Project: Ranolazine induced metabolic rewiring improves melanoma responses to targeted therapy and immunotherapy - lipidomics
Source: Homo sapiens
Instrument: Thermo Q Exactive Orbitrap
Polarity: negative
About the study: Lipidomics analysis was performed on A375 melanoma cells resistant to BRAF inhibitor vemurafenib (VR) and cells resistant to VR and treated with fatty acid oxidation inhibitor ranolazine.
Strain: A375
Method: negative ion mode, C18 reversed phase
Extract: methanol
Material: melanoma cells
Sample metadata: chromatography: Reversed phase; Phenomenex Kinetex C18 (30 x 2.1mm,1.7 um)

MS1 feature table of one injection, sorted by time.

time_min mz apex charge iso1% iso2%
0.26 518.9177 6.1e5 - - -
0.26 610.9692 5.7e5 - - -
0.26 482.8575 5.6e5 - - -
0.26 618.7779 5.5e5 - - -
0.26 506.9200 5.5e5 - - -
0.26 436.9144 5.4e5 - - -
0.26 318.8512 5.2e5 - - -
0.26 506.9015 5.0e5 - - -
0.26 808.9092 4.9e5 - - -
0.26 578.8741 4.3e5 - - -
0.26 458.8134 4.3e5 - - -
0.26 438.8935 3.9e5 - - -
0.26 728.9040 3.6e5 - - -
0.26 356.8913 3.5e5 - - -
0.26 866.8687 3.4e5 - - -
0.26 564.8599 3.4e5 - - -
0.26 636.8336 3.4e5 - - -
0.26 718.8367 3.3e5 - - -
0.26 694.7910 3.3e5 - - -
0.26 784.7834 3.0e5 - - -
0.26 588.9233 2.9e5 - - -
0.26 130.0862 2.9e5 - - -
0.26 554.8293 2.9e5 - - -
0.26 760.7391 2.7e5 - - -
0.26 350.0402 2.5e5 - - -
0.26 330.8670 2.4e5 - - -
0.26 250.0310 2.3e5 - - -
0.26 414.8674 2.2e5 - - -
0.28 141.0158 5.4e7 1 4 1
0.28 387.0265 2.7e7 1 11 2
0.28 305.0233 2.4e7 1 9 2
0.28 469.0295 1.6e7 1 14 -
0.28 223.0197 1.3e7 1 7 -
0.28 551.0328 9.7e6 1 14 4
0.28 633.0360 5.2e6 1 19 -
0.28 526.9882 4.9e6 1 14 29
0.28 608.9917 3.3e6 1 16 28
0.28 715.0393 2.4e6 1 21 -
0.28 134.0461 1.8e6 - - -
0.28 690.9947 1.8e6 1 26 29
0.28 528.9670 1.6e6 - - -
0.28 485.0036 1.1e6 - - -
0.28 748.9535 1.0e6 - - -
0.28 690.9117 1.0e6 - - -
0.28 666.8674 9.5e5 - - -
0.28 403.0005 9.5e5 - - -
0.28 567.0064 9.3e5 - - -
0.28 772.9979 9.2e5 1 24 37
0.28 797.0426 9.2e5 - - -
0.28 542.9622 8.8e5 - - -
0.28 584.8638 8.7e5 - - -
0.28 460.9590 7.4e5 - - -
0.28 750.9511 7.3e5 - - -
0.28 649.0098 6.8e5 - - -
0.28 600.9211 6.7e5 - - -
0.28 298.9319 6.6e5 - - -
0.28 642.8225 6.5e5 - - -
0.28 748.8703 6.1e5 - - -
0.28 378.9558 6.1e5 - - -
0.28 644.8203 6.0e5 - - -
0.28 830.9566 5.9e5 - - -
0.28 806.9119 5.8e5 - - -
0.28 772.9154 5.7e5 - - -
0.28 668.8653 5.5e5 - - -
0.28 724.8259 5.3e5 - - -
0.28 682.9239 5.3e5 - - -
0.28 855.0013 4.9e5 - - -
0.28 602.9199 4.6e5 - - -
0.28 726.8257 4.5e5 - - -
0.28 520.9153 4.5e5 - - -
0.28 576.8763 4.5e5 - - -
0.28 660.8784 4.3e5 - - -
0.28 544.9598 4.2e5 - - -
0.28 702.7801 4.1e5 - - -
0.28 692.9093 4.1e5 - - -
0.28 832.9540 4.1e5 - - -
0.28 764.9275 4.0e5 - - -
0.28 181.0711 3.9e5 - - -
0.28 504.8578 3.7e5 - - -
0.28 879.0462 3.7e5 - - -
0.28 354.9114 3.7e5 - - -
0.28 830.8745 3.6e5 - - -
0.28 740.8824 3.6e5 - - -
0.28 700.7820 3.4e5 - - -
0.28 658.8792 3.4e5 - - -
0.28 684.9235 3.2e5 - - -
0.28 782.7849 3.2e5 - - -
0.28 731.0124 3.1e5 - - -
0.28 806.8303 3.1e5 - - -
0.28 438.9114 3.1e5 - - -
0.28 808.8303 3.0e5 - - -
0.28 766.9255 2.9e5 - - -
0.28 912.9588 2.9e5 - - -
0.28 414.8503 2.7e5 - - -
0.28 682.8406 2.7e5 - - -
0.28 824.8828 2.6e5 - - -
0.28 127.0001 2.5e5 - - -
0.28 684.8394 2.3e5 - - -
0.28 937.0039 1.9e5 - - -
0.28 912.8771 1.8e5 - - -
0.30 269.1033 3.9e6 1 16 -
0.30 345.0158 1.1e6 - - -
0.30 608.9084 8.8e5 - - -
0.30 632.9527 7.9e5 - - -
0.30 427.0190 7.0e5 - - -
0.30 586.8610 6.7e5 - - -
0.30 624.9654 6.4e5 - - -
0.30 714.9563 6.3e5 - - -
0.30 526.9049 6.2e5 - - -
0.30 509.0220 5.5e5 - - -
0.30 373.0108 5.3e5 - - -
0.30 320.9714 5.2e5 - - -
0.30 706.9684 5.1e5 - - -
0.30 320.9973 5.0e5 - - -
0.30 291.0078 4.6e5 - - -
0.30 444.9017 4.5e5 - - -
0.30 455.0141 4.3e5 - - -
0.30 796.9594 3.9e5 - - -
0.30 610.9051 3.7e5 - - -
0.30 484.9778 3.6e5 - - -
0.30 263.0126 3.4e5 - - -
0.30 356.9085 3.4e5 - - -
0.30 329.0345 3.1e5 - - -
0.30 156.9899 3.0e5 - - -
0.30 528.9021 3.0e5 - - -
0.30 296.9527 3.0e5 - - -
0.30 706.8851 2.9e5 - - -
0.30 648.9265 2.8e5 - - -
0.30 854.9188 2.7e5 - - -
0.30 660.7939 2.5e5 - - -
0.30 460.9341 2.4e5 - - -
0.30 380.9528 2.4e5 - - -
0.30 602.8981 2.1e5 - - -
0.30 542.9368 1.9e5 - - -
0.30 446.8984 1.8e5 - - -
0.30 209.0039 1.7e5 - - -
0.32 550.9497 6.6e5 - - -
0.32 165.0272 4.8e5 - - -
0.32 411.0377 4.7e5 - - -
0.32 402.9745 4.5e5 - - -
0.32 386.9431 4.1e5 - - -
0.32 296.9268 3.1e5 - - -
0.32 574.9940 2.9e5 - - -
0.32 493.0409 2.8e5 - - -
0.32 247.0312 2.7e5 - - -
0.32 410.9875 2.6e5 - - -
0.32 492.9910 2.6e5 - - -
0.32 378.9301 2.4e5 - - -
0.32 362.8986 2.4e5 - - -
0.32 656.9974 2.4e5 - - -
0.32 566.9233 2.1e5 - - -
0.32 298.9238 2.0e5 - - -
0.32 348.9663 2.0e5 - - -
0.32 619.0198 1.9e5 - - -
0.32 730.9302 1.7e5 - - -
0.32 575.0441 1.7e5 - - -
0.36 189.0387 2.1e5 - - -
0.38 168.0018 1.8e5 - - -
0.51 134.8936 7.1e5 - - -
0.51 136.8906 2.4e5 - - -
0.78 403.1400 7.4e5 1 25 -
0.79 417.1555 3.7e7 1 24 4
0.79 158.9745 4.4e5 1 3 4
0.79 393.1112 3.3e5 1 26 31
0.79 201.0250 3.2e5 - - -
0.81 457.0599 2.3e5 - - -
0.82 134.8935 4.5e5 - - -
0.91 236.9712 4.4e5 - - -
1.08 234.9756 1.1e6 - - -
1.11 235.9735 1.5e6 - - -
1.27 223.0281 4.6e5 1 3 10
1.27 239.0596 1.9e5 - - -
1.40 217.0027 8.8e5 - - -
1.66 265.1480 6.2e5 1 13 4
1.69 488.0655 1.1e7 1 26 35
1.69 551.0612 7.3e5 1 25 36
1.69 648.0486 5.1e5 1 38 42
1.70 297.1531 5.8e5 1 18 -
1.70 171.1382 3.6e5 - - -
1.75 501.6656 2.1e5 2 50 -
1.78 309.1745 2.6e5 1 15 -
1.78 514.6732 4.3e5 2 46 -
1.82 353.2007 1.9e5 1 18 5
1.84 311.1690 1.7e6 1 19 5
1.84 619.2895 3.1e5 1 31 7
1.92 388.1557 1.2e6 1 26 3
1.92 269.2124 1.7e6 1 17 -
1.93 293.1796 3.5e5 1 17 5
1.96 325.1845 2.1e6 1 20 5
1.96 158.9745 4.9e5 - - -
1.99 158.9745 5.3e5 - - -
2.01 343.1704 4.4e5 1 28 3
2.03 199.1698 8.8e5 1 13 -
2.03 295.2281 4.3e5 1 21 -
2.06 243.8993 6.4e5 - - -
2.06 283.2282 3.9e5 1 18 -
2.06 245.8948 2.4e5 - - -
2.07 158.9745 5.8e5 - - -
2.08 339.2001 1.3e6 1 21 5
2.10 500.2789 2.2e5 1 26 -
